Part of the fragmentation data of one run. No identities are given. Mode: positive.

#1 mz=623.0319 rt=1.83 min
289.930[0.05]
291.926[0.04]
331.944[0.11]
333.941[0.04]
351.951[0.07]
353.947[0.04]
393.963[0.19]
413.971[0.12]
415.966[0.12]
455.982[0.16]
457.979[0.06]
475.989[0.19]
477.985[0.35]
478.981[0.04]
540.005[0.88]
541.006[0.09]
558.015[0.27]
623.032[1.00]

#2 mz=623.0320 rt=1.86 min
269.924[0.04]
289.931[0.04]
331.943[0.09]
351.951[0.06]
393.964[0.18]
395.961[0.04]
413.971[0.12]
415.967[0.10]
455.983[0.15]
457.979[0.05]
475.989[0.20]
477.985[0.32]
540.004[0.85]
541.006[0.09]
558.015[0.27]
623.031[1.00]

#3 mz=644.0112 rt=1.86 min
288.907[0.05]
325.203[0.08]
327.210[0.07]
499.825[0.05]
540.001[0.08]
562.016[0.05]
582.010[0.07]
602.016[0.30]
603.029[0.10]
644.015[1.00]

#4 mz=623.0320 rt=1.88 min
289.931[0.06]
331.944[0.10]
351.951[0.08]
373.957[0.04]
393.963[0.19]
413.971[0.12]
415.967[0.12]
455.983[0.18]
457.977[0.06]
475.989[0.18]
477.985[0.32]
478.985[0.04]
540.004[0.89]
541.006[0.09]
558.015[0.28]
623.032[1.00]

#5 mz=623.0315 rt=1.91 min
287.936[0.04]
289.931[0.05]
331.944[0.10]
351.951[0.08]
353.946[0.04]
393.963[0.20]
395.959[0.04]
413.970[0.13]
415.967[0.12]
455.983[0.18]
457.978[0.06]
475.989[0.19]
477.985[0.33]
478.983[0.04]
540.004[0.84]
541.006[0.10]
558.014[0.29]
623.032[1.00]

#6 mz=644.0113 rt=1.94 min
325.206[0.06]
327.189[0.05]
384.957[0.05]
540.014[0.05]
582.005[0.07]
602.020[0.30]
637.984[0.04]
644.011[1.00]

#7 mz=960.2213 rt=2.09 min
337.169[0.05]
339.185[0.73]
340.185[0.15]
341.199[0.35]
342.202[0.06]
343.209[0.05]
357.187[0.12]
358.195[0.04]
359.207[0.04]
644.010[1.00]
645.016[0.15]
821.918[0.03]

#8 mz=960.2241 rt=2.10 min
337.168[0.05]
337.229[0.03]
339.183[0.59]
339.276[0.04]
340.187[0.15]
341.201[0.47]
342.203[0.14]
343.217[0.05]
357.195[0.08]
622.030[0.05]
644.012[1.00]
645.005[0.14]
646.004[0.03]

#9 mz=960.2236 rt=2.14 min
158.944[0.05]
288.911[0.05]
339.184[0.71]
340.184[0.20]
341.199[0.38]
342.203[0.09]
343.184[0.04]
343.207[0.06]
357.192[0.18]
414.882[0.05]
622.026[0.11]
644.013[1.00]
645.012[0.15]

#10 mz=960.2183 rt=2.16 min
158.948[0.03]
339.185[0.55]
340.182[0.06]
341.108[0.04]
341.198[0.43]
342.202[0.07]
343.209[0.09]
345.229[0.03]
357.194[0.11]
358.200[0.04]
418.891[0.03]
622.026[0.08]
644.012[1.00]
645.018[0.17]

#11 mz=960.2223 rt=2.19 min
337.159[0.04]
339.186[0.45]
340.188[0.06]
341.200[0.31]
342.205[0.05]
343.212[0.03]
357.193[0.11]
622.032[0.04]
644.011[1.00]
645.015[0.25]
809.783[0.03]

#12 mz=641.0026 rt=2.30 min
327.217[0.18]
339.185[0.19]
366.872[0.21]
602.021[1.00]
622.031[0.22]
641.000[0.37]

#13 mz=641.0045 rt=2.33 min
327.209[0.17]
602.021[1.00]
603.020[0.24]
622.038[0.26]

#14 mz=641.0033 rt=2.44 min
436.301[0.15]
496.331[0.22]
602.027[1.00]
622.025[0.46]

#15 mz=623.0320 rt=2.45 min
289.931[0.06]
331.945[0.09]
351.950[0.07]
353.946[0.04]
373.955[0.04]
393.963[0.18]
395.959[0.04]
413.970[0.12]
415.966[0.11]
455.983[0.16]
457.978[0.06]
475.989[0.19]
477.985[0.34]
540.004[0.87]
541.007[0.10]
558.016[0.29]
623.032[1.00]

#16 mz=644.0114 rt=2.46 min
391.170[0.04]
602.019[0.18]
622.021[0.05]
644.010[1.00]

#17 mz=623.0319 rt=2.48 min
269.923[0.04]
289.932[0.05]
291.927[0.04]
331.944[0.09]
351.951[0.07]
393.963[0.18]
395.960[0.04]
413.971[0.12]
415.967[0.12]
455.982[0.16]
457.978[0.05]
475.990[0.18]
477.985[0.33]
478.984[0.04]
540.004[0.81]
541.006[0.10]
558.015[0.26]
623.031[1.00]

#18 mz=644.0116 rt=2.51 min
314.889[0.06]
327.184[0.05]
327.223[0.07]
602.022[0.44]
622.025[0.08]
644.011[1.00]

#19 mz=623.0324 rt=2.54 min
289.931[0.06]
331.944[0.10]
351.951[0.07]
353.946[0.04]
393.964[0.17]
413.971[0.11]
415.967[0.12]
455.982[0.17]
457.978[0.04]
475.990[0.18]
477.985[0.33]
478.982[0.04]
540.003[0.83]
541.006[0.09]
558.016[0.29]
623.032[1.00]

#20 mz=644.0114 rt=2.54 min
158.905[0.05]
325.200[0.07]
411.283[0.06]
450.820[0.05]
602.022[0.26]
603.033[0.05]
644.011[1.00]

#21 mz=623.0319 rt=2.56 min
125.966[0.04]
287.935[0.04]
289.931[0.05]
290.917[0.04]
331.943[0.10]
351.952[0.07]
353.947[0.04]
393.963[0.16]
413.970[0.11]
415.966[0.12]
455.982[0.16]
457.980[0.06]
475.990[0.18]
477.986[0.33]
540.004[0.84]
541.007[0.08]
558.016[0.27]
623.032[1.00]

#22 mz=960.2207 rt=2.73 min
158.942[0.04]
339.184[0.60]
340.188[0.14]
341.198[0.28]
342.191[0.03]
343.213[0.06]
357.196[0.14]
358.193[0.04]
622.013[0.03]
643.938[0.04]
644.012[1.00]
645.015[0.13]
646.035[0.04]

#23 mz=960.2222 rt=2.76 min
143.027[0.04]
243.096[0.08]
339.184[0.70]
340.189[0.14]
341.199[0.34]
342.202[0.07]
343.209[0.04]
357.189[0.13]
358.198[0.06]
436.184[0.09]
622.020[0.05]
644.015[1.00]
645.015[0.11]

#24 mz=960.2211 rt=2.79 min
243.101[0.04]
337.166[0.06]
339.182[0.78]
340.189[0.09]
341.199[0.33]
342.202[0.10]
343.209[0.05]
357.199[0.08]
436.177[0.04]
622.020[0.05]
644.010[1.00]
645.019[0.09]

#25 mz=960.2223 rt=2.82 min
158.943[0.04]
339.181[0.74]
340.188[0.18]
341.197[0.37]
357.192[0.13]
358.196[0.04]
644.009[1.00]
645.013[0.15]
695.732[0.04]

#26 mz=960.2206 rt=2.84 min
335.162[0.04]
339.183[0.72]
339.278[0.08]
340.187[0.20]
341.200[0.32]
342.199[0.07]
343.212[0.08]
357.171[0.05]
357.201[0.12]
407.265[0.05]
502.493[0.05]
644.010[1.00]
645.008[0.19]
688.935[0.05]

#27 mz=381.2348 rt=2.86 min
105.042[0.24]
119.060[0.30]
133.077[0.29]
143.061[0.35]
145.078[0.51]
147.058[0.31]
151.053[0.49]
157.079[0.27]
159.095[0.36]
161.074[0.62]
169.079[0.27]
171.095[0.30]
173.075[0.74]
183.097[0.33]
187.091[0.30]
195.097[0.27]
199.094[0.26]
381.235[1.00]

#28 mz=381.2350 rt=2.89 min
105.042[0.32]
119.060[0.35]
131.062[0.36]
133.078[0.37]
135.057[0.40]
143.062[0.39]
145.078[0.68]
147.059[0.45]
151.053[0.59]
157.077[0.30]
161.074[0.78]
171.096[0.38]
173.075[0.66]
173.113[0.31]
183.097[0.34]
195.098[0.33]
201.110[0.30]
381.236[1.00]

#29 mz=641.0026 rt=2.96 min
288.911[0.42]
455.991[0.25]
517.999[0.29]
602.025[1.00]
603.029[0.37]
622.022[0.49]

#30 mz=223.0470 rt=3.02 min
84.930[0.08]
132.990[0.04]
162.890[0.04]
162.952[0.06]
164.964[0.04]
169.014[0.04]
170.993[0.04]
176.964[0.08]
178.950[0.08]
180.969[0.04]
190.982[0.62]
191.982[0.08]
192.979[0.12]
207.014[0.84]
208.014[0.08]
208.995[1.00]
209.991[0.09]
210.992[0.06]

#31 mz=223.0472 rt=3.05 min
73.015[0.05]
132.988[0.05]
151.002[0.06]
162.950[0.03]
169.013[0.07]
176.962[0.03]
189.004[0.05]
190.982[0.70]
191.983[0.09]
192.980[0.08]
194.979[0.03]
196.956[0.05]
207.015[0.67]
208.016[0.14]
208.994[1.00]
209.994[0.13]
210.991[0.05]
214.966[0.03]

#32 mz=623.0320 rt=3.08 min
289.931[0.06]
290.916[0.04]
291.928[0.04]
331.943[0.09]
333.940[0.04]
351.951[0.07]
353.947[0.04]
393.964[0.19]
413.971[0.12]
415.967[0.11]
455.982[0.18]
457.978[0.05]
475.990[0.19]
477.985[0.33]
540.004[0.84]
541.007[0.09]
558.015[0.29]
623.032[1.00]

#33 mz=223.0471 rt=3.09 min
73.016[0.06]
84.930[0.05]
132.990[0.05]
148.990[0.06]
149.022[0.05]
176.963[0.08]
178.942[0.05]
180.961[0.05]
190.982[0.81]
191.984[0.10]
192.980[0.15]
194.972[0.08]
196.956[0.08]
207.013[0.68]
208.013[0.06]
208.994[1.00]
209.995[0.13]
210.992[0.14]

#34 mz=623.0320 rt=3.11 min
287.934[0.04]
289.931[0.04]
291.927[0.04]
331.943[0.09]
351.949[0.07]
353.945[0.04]
393.964[0.19]
413.972[0.13]
415.967[0.12]
455.983[0.18]
457.978[0.05]
475.988[0.18]
477.985[0.29]
540.004[0.87]
541.004[0.08]
558.014[0.29]
623.032[1.00]

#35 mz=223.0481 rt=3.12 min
84.927[0.13]
91.025[0.07]
98.946[0.08]
118.969[0.07]
136.993[0.08]
137.940[0.07]
158.948[0.08]
169.015[0.10]
189.004[0.07]
190.984[1.00]
191.981[0.17]
194.971[0.07]
207.015[0.52]
208.015[0.09]
208.992[0.71]
209.995[0.14]
210.994[0.22]

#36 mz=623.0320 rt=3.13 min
269.924[0.04]
289.931[0.05]
291.927[0.04]
331.945[0.10]
351.950[0.08]
353.946[0.04]
373.956[0.04]
393.963[0.18]
413.971[0.13]
415.965[0.11]
455.983[0.17]
457.980[0.06]
475.989[0.18]
477.985[0.33]
540.004[0.83]
541.006[0.10]
558.016[0.28]
623.031[1.00]

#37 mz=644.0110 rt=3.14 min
158.941[0.06]
414.002[0.05]
537.998[0.06]
602.022[0.18]
622.025[0.08]
644.008[1.00]

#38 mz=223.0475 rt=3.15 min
84.930[0.39]
130.983[0.19]
149.002[0.18]
158.951[0.17]
170.996[0.16]
190.981[1.00]
207.015[0.57]
208.993[0.69]
209.994[0.25]

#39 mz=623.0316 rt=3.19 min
287.935[0.04]
289.931[0.05]
291.928[0.04]
331.944[0.10]
351.950[0.08]
353.947[0.05]
373.957[0.04]
393.963[0.19]
413.970[0.12]
415.965[0.12]
455.983[0.17]
457.980[0.07]
475.988[0.19]
477.985[0.35]
540.004[0.91]
541.007[0.10]
558.015[0.29]
623.032[1.00]

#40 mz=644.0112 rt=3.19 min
151.052[0.06]
167.085[0.07]
325.206[0.07]
510.892[0.05]
555.756[0.05]
582.025[0.06]
597.386[0.08]
602.024[0.25]
622.035[0.07]
644.014[1.00]

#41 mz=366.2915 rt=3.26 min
105.042[0.30]
107.058[0.29]
119.060[0.49]
121.075[0.29]
131.061[0.39]
133.078[0.27]
135.093[0.23]
143.063[0.24]
145.079[1.00]
147.095[0.50]
157.079[0.71]
159.095[0.94]
171.097[0.51]
173.112[0.42]
185.113[0.30]
201.145[0.38]
213.145[0.40]
269.213[0.28]

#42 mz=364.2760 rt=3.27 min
105.042[0.48]
107.058[0.26]
119.060[0.36]
121.075[0.23]
131.061[0.42]
143.062[0.28]
145.078[1.00]
147.094[0.33]
157.079[0.66]
159.095[0.88]
171.097[0.49]
173.112[0.28]
185.113[0.52]
199.130[0.23]
201.146[0.37]
213.145[0.26]
269.212[0.23]
286.240[0.23]

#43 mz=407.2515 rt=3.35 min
105.043[0.51]
119.060[0.43]
131.061[0.43]
143.062[0.57]
145.078[0.84]
147.057[0.31]
151.053[0.53]
156.072[0.30]
157.079[0.62]
159.095[0.55]
165.070[0.42]
169.080[0.42]
171.096[0.55]
183.098[0.35]
195.098[0.29]
199.093[0.44]
209.115[0.29]
407.251[1.00]

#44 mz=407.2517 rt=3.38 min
105.042[0.37]
119.060[0.42]
131.061[0.42]
135.057[0.25]
143.062[0.46]
145.078[0.76]
149.074[0.24]
151.053[0.60]
157.080[0.50]
159.094[0.42]
161.076[0.30]
165.070[0.32]
169.080[0.27]
171.096[0.36]
177.072[0.24]
183.097[0.32]
199.093[0.37]
407.251[1.00]

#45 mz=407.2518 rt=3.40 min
105.043[0.47]
119.061[0.47]
131.061[0.46]
133.076[0.50]
143.062[0.49]
145.078[0.81]
147.056[0.39]
149.075[0.46]
151.053[0.49]
157.079[0.73]
159.096[0.65]
161.075[0.43]
165.070[0.47]
171.095[0.69]
177.071[0.38]
183.096[0.49]
199.093[0.48]
407.251[1.00]

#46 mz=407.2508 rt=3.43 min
105.043[0.47]
119.060[0.39]
121.039[0.39]
123.055[0.34]
131.060[0.45]
135.058[0.33]
143.063[0.49]
145.078[0.74]
149.072[0.39]
151.053[0.69]
157.079[0.71]
159.094[0.53]
171.095[0.59]
189.107[0.48]
195.098[0.34]
199.092[0.51]
203.125[0.39]
407.251[1.00]

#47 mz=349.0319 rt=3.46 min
91.027[0.10]
115.027[0.12]
116.034[0.09]
117.044[0.06]
128.039[0.05]
156.070[0.05]
157.044[0.07]
159.060[0.06]
212.999[0.07]
219.017[0.08]
237.026[0.13]
247.922[0.05]
255.039[0.26]
256.042[0.06]
269.102[1.00]
270.106[0.10]
285.071[0.05]
349.033[0.13]

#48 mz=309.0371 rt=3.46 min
81.003[0.19]
91.025[0.81]
103.027[0.10]
115.028[1.00]
116.036[0.74]
117.044[0.21]
128.037[0.26]
129.045[0.49]
130.051[0.08]
131.024[0.06]
131.061[0.27]
132.940[0.08]
141.046[0.27]
144.034[0.48]
155.063[0.10]
157.043[0.21]
158.050[0.15]
159.058[0.22]

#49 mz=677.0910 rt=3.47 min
269.101[0.92]
270.104[0.15]
271.106[0.01]
349.032[1.00]
350.035[0.16]
351.030[0.89]
352.033[0.13]
353.038[0.01]

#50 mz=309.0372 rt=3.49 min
81.003[0.20]
91.025[0.86]
103.027[0.09]
115.028[1.00]
116.036[0.83]
117.043[0.23]
128.037[0.26]
129.045[0.45]
130.051[0.09]
131.026[0.06]
131.061[0.19]
141.046[0.28]
144.034[0.45]
145.040[0.06]
155.064[0.07]
157.043[0.23]
158.050[0.13]
159.059[0.24]

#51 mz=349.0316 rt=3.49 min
91.025[0.24]
115.027[0.22]
116.035[0.16]
117.045[0.13]
120.853[0.12]
128.037[0.14]
129.044[0.22]
131.060[0.14]
141.048[0.13]
144.034[0.15]
157.045[0.17]
159.059[0.12]
219.016[0.31]
237.027[0.38]
255.039[0.55]
269.101[1.00]
270.105[0.11]
285.067[0.20]

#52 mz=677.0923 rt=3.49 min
269.101[0.98]
270.104[0.15]
271.108[0.02]
349.031[1.00]
350.035[0.15]
351.029[0.92]
352.033[0.12]
353.036[0.01]

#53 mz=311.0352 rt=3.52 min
81.003[0.15]
91.025[0.64]
94.014[0.08]
103.026[0.09]
115.028[1.00]
116.035[0.70]
117.042[0.16]
128.037[0.26]
129.044[0.60]
131.061[0.15]
141.046[0.21]
142.053[0.08]
144.034[0.40]
155.063[0.08]
157.042[0.22]
158.051[0.09]
159.058[0.19]
169.047[0.08]

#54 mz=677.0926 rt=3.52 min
219.221[0.02]
255.040[0.03]
269.101[0.92]
270.104[0.13]
349.030[1.00]
350.034[0.15]
350.881[0.02]
351.029[0.89]
352.034[0.21]
355.182[0.02]
361.222[0.03]
612.788[0.02]
622.034[0.03]

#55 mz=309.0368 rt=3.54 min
81.003[0.09]
91.025[0.33]
103.029[0.09]
105.046[0.10]
115.029[1.00]
116.035[0.70]
117.040[0.09]
128.037[0.17]
129.045[0.38]
131.060[0.29]
134.939[0.13]
141.048[0.13]
143.025[0.08]
144.035[0.47]
157.043[0.16]
158.052[0.12]
159.059[0.26]
188.898[0.12]

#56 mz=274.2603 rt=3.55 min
70.031[0.02]
84.930[0.03]
85.071[0.03]
88.046[0.09]
99.959[0.08]
105.044[0.04]
106.059[0.05]
117.970[0.02]
130.977[0.02]
136.950[0.02]
152.925[0.04]
170.940[0.02]
206.976[0.02]
230.234[0.03]
232.916[0.02]
256.250[0.15]
257.253[0.04]
274.261[1.00]

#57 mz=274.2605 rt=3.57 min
84.929[0.05]
88.046[0.09]
99.959[0.02]
102.061[0.03]
106.059[0.09]
115.974[0.01]
136.950[0.04]
140.896[0.02]
152.926[0.03]
160.899[0.01]
170.939[0.03]
212.929[0.02]
256.249[0.17]
257.252[0.02]
274.260[1.00]

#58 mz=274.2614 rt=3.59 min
70.032[0.03]
84.928[0.04]
88.046[0.15]
99.959[0.10]
100.962[0.02]
102.064[0.09]
106.059[0.09]
152.925[0.03]
170.940[0.03]
176.919[0.02]
186.906[0.02]
188.947[0.03]
206.960[0.02]
211.965[0.04]
230.230[0.04]
256.250[0.20]
257.258[0.02]
274.262[1.00]

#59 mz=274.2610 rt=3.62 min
84.930[0.02]
88.045[0.07]
99.958[0.04]
106.056[0.06]
130.978[0.02]
170.937[0.02]
230.232[0.06]
230.940[0.04]
256.251[0.23]
274.261[1.00]

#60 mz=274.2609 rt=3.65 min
70.033[0.04]
84.929[0.03]
88.045[0.05]
99.957[0.03]
102.063[0.04]
106.060[0.08]
115.974[0.03]
119.059[0.04]
152.924[0.04]
162.894[0.03]
178.938[0.03]
188.895[0.03]
188.950[0.03]
190.940[0.03]
230.233[0.06]
256.250[0.23]
257.253[0.03]
274.260[1.00]

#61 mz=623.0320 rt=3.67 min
289.932[0.06]
290.915[0.04]
331.944[0.11]
351.951[0.07]
353.947[0.04]
393.964[0.19]
413.970[0.13]
415.966[0.12]
455.982[0.16]
457.979[0.05]
475.991[0.21]
477.986[0.32]
540.005[0.86]
541.007[0.08]
558.016[0.30]
623.032[1.00]

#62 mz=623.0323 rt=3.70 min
269.923[0.04]
289.931[0.06]
290.915[0.04]
331.944[0.11]
351.951[0.07]
353.947[0.04]
393.963[0.21]
413.970[0.13]
415.965[0.10]
455.982[0.15]
457.979[0.06]
475.989[0.17]
477.986[0.30]
478.982[0.05]
540.004[0.80]
541.006[0.09]
558.015[0.26]
623.032[1.00]

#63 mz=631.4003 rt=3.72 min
119.060[0.06]
121.076[0.11]
139.051[0.06]
145.078[0.05]
159.094[0.06]
165.070[0.14]
169.079[0.05]
171.097[0.10]
203.126[0.13]
207.119[0.06]
221.136[0.23]
285.171[0.05]
286.181[0.10]
287.187[0.07]
378.245[0.11]
539.337[0.16]
540.341[0.08]
631.399[1.00]

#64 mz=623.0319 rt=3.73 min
289.931[0.05]
291.926[0.04]
331.945[0.09]
351.951[0.06]
353.946[0.04]
393.964[0.19]
413.970[0.11]
415.967[0.10]
455.983[0.16]
457.979[0.06]
475.989[0.18]
477.986[0.30]
478.983[0.04]
540.004[0.83]
541.006[0.09]
558.016[0.27]
623.032[1.00]

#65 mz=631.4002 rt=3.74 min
121.077[0.16]
151.052[0.09]
157.078[0.14]
165.070[0.23]
167.085[0.11]
171.096[0.15]
177.108[0.08]
189.108[0.07]
203.125[0.10]
209.113[0.09]
221.135[0.22]
286.179[0.15]
287.187[0.08]
298.181[0.08]
378.247[0.13]
539.332[0.17]
540.341[0.08]
631.398[1.00]

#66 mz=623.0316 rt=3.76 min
269.923[0.04]
289.931[0.05]
331.944[0.11]
351.952[0.07]
353.946[0.04]
393.963[0.18]
413.970[0.12]
415.966[0.11]
455.982[0.16]
457.978[0.04]
475.990[0.19]
477.985[0.32]
478.983[0.04]
540.004[0.85]
541.006[0.09]
558.014[0.27]
623.032[1.00]

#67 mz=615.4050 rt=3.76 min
121.076[0.07]
165.070[0.18]
167.086[0.16]
169.080[0.07]
181.103[0.07]
197.114[0.08]
203.124[0.14]
207.121[0.07]
221.136[0.29]
234.146[0.06]
285.172[0.08]
286.181[0.26]
287.185[0.09]
377.238[0.09]
378.248[0.10]
523.338[0.27]
524.342[0.09]
615.404[1.00]

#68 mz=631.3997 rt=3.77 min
119.061[0.20]
121.075[0.17]
135.060[0.12]
137.073[0.11]
145.078[0.13]
157.081[0.10]
165.068[0.25]
183.095[0.11]
197.113[0.10]
203.124[0.15]
207.120[0.12]
221.139[0.25]
286.181[0.22]
298.179[0.11]
379.247[0.11]
539.336[0.28]
540.344[0.12]
631.398[1.00]

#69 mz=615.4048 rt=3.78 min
121.076[0.10]
157.079[0.10]
165.070[0.25]
167.086[0.23]
169.081[0.12]
171.096[0.10]
197.114[0.12]
203.126[0.20]
221.137[0.31]
233.137[0.11]
285.172[0.10]
286.180[0.33]
287.186[0.11]
377.239[0.11]
378.246[0.13]
523.339[0.26]
524.343[0.11]
615.404[1.00]

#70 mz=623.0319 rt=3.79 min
269.922[0.04]
289.931[0.04]
331.944[0.07]
351.951[0.07]
393.964[0.16]
413.971[0.09]
415.966[0.10]
455.982[0.15]
457.979[0.05]
475.989[0.16]
477.985[0.28]
540.004[0.77]
541.007[0.09]
558.015[0.23]
623.031[1.00]

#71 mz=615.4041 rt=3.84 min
121.076[0.16]
145.078[0.11]
147.057[0.14]
165.070[0.23]
167.086[0.41]
197.114[0.15]
203.125[0.15]
207.121[0.12]
221.137[0.35]
222.136[0.14]
233.139[0.12]
285.172[0.15]
286.180[0.23]
287.190[0.10]
378.246[0.15]
523.340[0.26]
524.346[0.13]
615.404[1.00]

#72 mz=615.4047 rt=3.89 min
121.076[0.08]
145.079[0.09]
157.079[0.08]
163.090[0.07]
165.070[0.20]
167.086[0.17]
169.080[0.07]
197.115[0.09]
203.125[0.12]
207.120[0.08]
221.137[0.27]
234.143[0.08]
286.181[0.25]
287.182[0.08]
378.245[0.16]
523.341[0.22]
524.341[0.11]
615.405[1.00]

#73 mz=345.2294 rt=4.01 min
84.929[0.08]
159.094[0.05]
162.897[0.07]
168.913[0.06]
262.910[0.08]
304.914[0.07]
327.220[0.13]
345.230[1.00]

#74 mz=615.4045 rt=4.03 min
121.077[0.15]
151.053[0.09]
157.080[0.10]
165.070[0.22]
167.085[0.17]
181.102[0.08]
183.097[0.08]
197.114[0.10]
203.126[0.21]
207.119[0.10]
221.137[0.28]
233.138[0.14]
286.178[0.17]
287.188[0.10]
378.249[0.11]
523.339[0.28]
524.341[0.11]
615.404[1.00]

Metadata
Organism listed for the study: Rivulariaceae
MS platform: maXis
Method: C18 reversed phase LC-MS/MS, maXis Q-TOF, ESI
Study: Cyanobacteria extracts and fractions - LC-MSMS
